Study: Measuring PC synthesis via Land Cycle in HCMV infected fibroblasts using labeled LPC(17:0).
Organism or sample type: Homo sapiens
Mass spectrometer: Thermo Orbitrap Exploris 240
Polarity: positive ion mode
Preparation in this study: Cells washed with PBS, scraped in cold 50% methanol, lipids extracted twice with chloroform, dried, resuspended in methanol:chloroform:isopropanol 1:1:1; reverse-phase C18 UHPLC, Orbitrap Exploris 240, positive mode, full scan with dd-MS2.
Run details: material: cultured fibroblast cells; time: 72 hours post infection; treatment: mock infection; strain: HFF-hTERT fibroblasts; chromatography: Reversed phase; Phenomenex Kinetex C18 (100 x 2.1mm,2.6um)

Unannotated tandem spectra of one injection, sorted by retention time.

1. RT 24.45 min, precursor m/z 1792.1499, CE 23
-----
151.0807(88)
191.5428(77)
239.5565(79)
279.0623(92)
280.1053(85)
354.8462(100)
376.4014(80)
642.6699(96)
1022.4446(90)
-----

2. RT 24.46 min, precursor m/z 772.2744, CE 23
-----
80.9479(54)
87.3913(51)
92.2931(61)
309.3966(51)
334.0060(63)
369.1222(100)
-----

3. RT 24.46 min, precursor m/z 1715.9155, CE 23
-----
157.5654(78)
160.4494(87)
164.7750(85)
235.8019(86)
274.2692(80)
390.0088(95)
823.2840(100)
1476.2600(97)
1605.9670(91)
-----

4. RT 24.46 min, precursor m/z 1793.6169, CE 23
-----
391.3277(100)
399.8941(81)
440.6611(74)
447.6585(87)
721.2927(89)
1365.3759(98)
-----

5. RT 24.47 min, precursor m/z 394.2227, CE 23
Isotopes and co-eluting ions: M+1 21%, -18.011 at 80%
-----
99.9897(80)
108.9964(79)
125.8858(77)
318.7929(100)
-----

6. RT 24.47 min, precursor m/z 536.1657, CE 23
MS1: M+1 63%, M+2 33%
-----
99.0979(30)
281.0522(47)
299.0619(100)
409.9011(29)
415.0381(62)
503.1083(54)
-----

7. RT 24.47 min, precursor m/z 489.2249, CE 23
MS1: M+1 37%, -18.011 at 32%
-----
63.0397(9)
79.0726(10)
83.0948(8)
90.0592(10)
96.0466(8)
282.3362(10)
440.7618(10)
489.2259(100)
-----

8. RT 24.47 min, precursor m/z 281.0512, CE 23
-----
55.9889(37)
93.9360(38)
143.0148(34)
281.0515(100)
-----

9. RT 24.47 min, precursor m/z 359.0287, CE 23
-----
50.3028(76)
53.1584(80)
53.8448(89)
57.1711(85)
62.1937(98)
62.5649(81)
79.8595(93)
80.2001(94)
122.8904(96)
133.4706(100)
161.6309(84)
192.5784(76)
244.4248(89)
-----

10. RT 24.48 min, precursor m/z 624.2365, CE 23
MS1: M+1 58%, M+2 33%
-----
69.0572(67)
83.9337(63)
213.0453(69)
221.0848(85)
292.0125(69)
393.7043(74)
438.3349(77)
482.1821(100)
540.8489(74)
-----

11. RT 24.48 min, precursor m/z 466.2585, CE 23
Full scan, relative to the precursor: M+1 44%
-----
120.0727(77)
182.1694(80)
214.7798(100)
312.1021(82)
369.9706(87)
409.0251(80)
420.0617(93)
-----

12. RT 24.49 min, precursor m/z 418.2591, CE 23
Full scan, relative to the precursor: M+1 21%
-----
58.0712(100)
60.9677(97)
80.0118(78)
93.1255(93)
120.8905(89)
251.9899(88)
299.0379(94)
-----
